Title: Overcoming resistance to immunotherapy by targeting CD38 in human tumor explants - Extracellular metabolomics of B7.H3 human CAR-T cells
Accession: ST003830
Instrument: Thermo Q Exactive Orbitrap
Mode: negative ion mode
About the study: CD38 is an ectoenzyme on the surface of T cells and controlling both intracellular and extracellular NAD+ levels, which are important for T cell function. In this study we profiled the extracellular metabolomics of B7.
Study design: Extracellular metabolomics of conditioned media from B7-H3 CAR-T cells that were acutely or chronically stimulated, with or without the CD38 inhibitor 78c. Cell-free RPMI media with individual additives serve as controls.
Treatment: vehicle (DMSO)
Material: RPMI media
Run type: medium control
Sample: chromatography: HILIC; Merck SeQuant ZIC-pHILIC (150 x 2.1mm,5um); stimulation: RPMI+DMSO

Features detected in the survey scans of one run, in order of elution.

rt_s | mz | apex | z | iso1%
299 | 125.035 | 5.4e5 | - | -
299 | 110.036 | 5.2e5 | - | -
299 | 90.010 | 5.2e5 | - | -
299 | 228.089 | 5.0e5 | - | -
299 | 154.062 | 4.7e5 | - | -
299 | 112.040 | 4.4e5 | - | -
299 | 81.046 | 4.4e5 | - | -
299 | 239.140 | 4.3e5 | - | -
299 | 127.051 | 4.2e5 | - | -
299 | 113.024 | 4.0e5 | - | -
299 | 174.077 | 3.7e5 | - | -
299 | 243.099 | 3.7e5 | - | -
299 | 242.104 | 3.6e5 | - | -
299 | 196.063 | 3.4e5 | - | -
299 | 88.040 | 3.4e5 | - | -
299 | 135.971 | 2.8e5 | - | -
300 | 245.077 | 1.8e6 | 1 | 16
300 | 199.024 | 6.8e5 | - | -
301 | 258.061 | 2.2e6 | - | -
301 | 144.030 | 5.9e5 | - | -
303 | 644.251 | 8.2e5 | 1 | 43
303 | 266.118 | 5.1e5 | - | -
304 | 135.045 | 3.2e5 | - | -
306 | 229.083 | 1.2e6 | 1 | 13
306 | 435.063 | 6.4e5 | 1 | 13
306 | 185.093 | 4.4e5 | - | -
307 | 187.108 | 4.4e5 | - | -
307 | 203.111 | 4.4e5 | - | -
308 | 293.143 | 1.5e6 | 1 | 19
308 | 130.051 | 5.4e5 | - | -
308 | 123.902 | 4.8e5 | - | -
308 | 82.954 | 4.6e5 | - | -
309 | 100.040 | 5.9e5 | - | -
312 | 131.036 | 2.5e6 | - | -
312 | 148.051 | 2.4e6 | - | -
312 | 192.049 | 2.4e6 | - | -
312 | 157.052 | 2.3e6 | - | -
312 | 118.041 | 2.3e6 | - | -
312 | 163.062 | 2.3e6 | - | -
312 | 159.067 | 2.3e6 | - | -
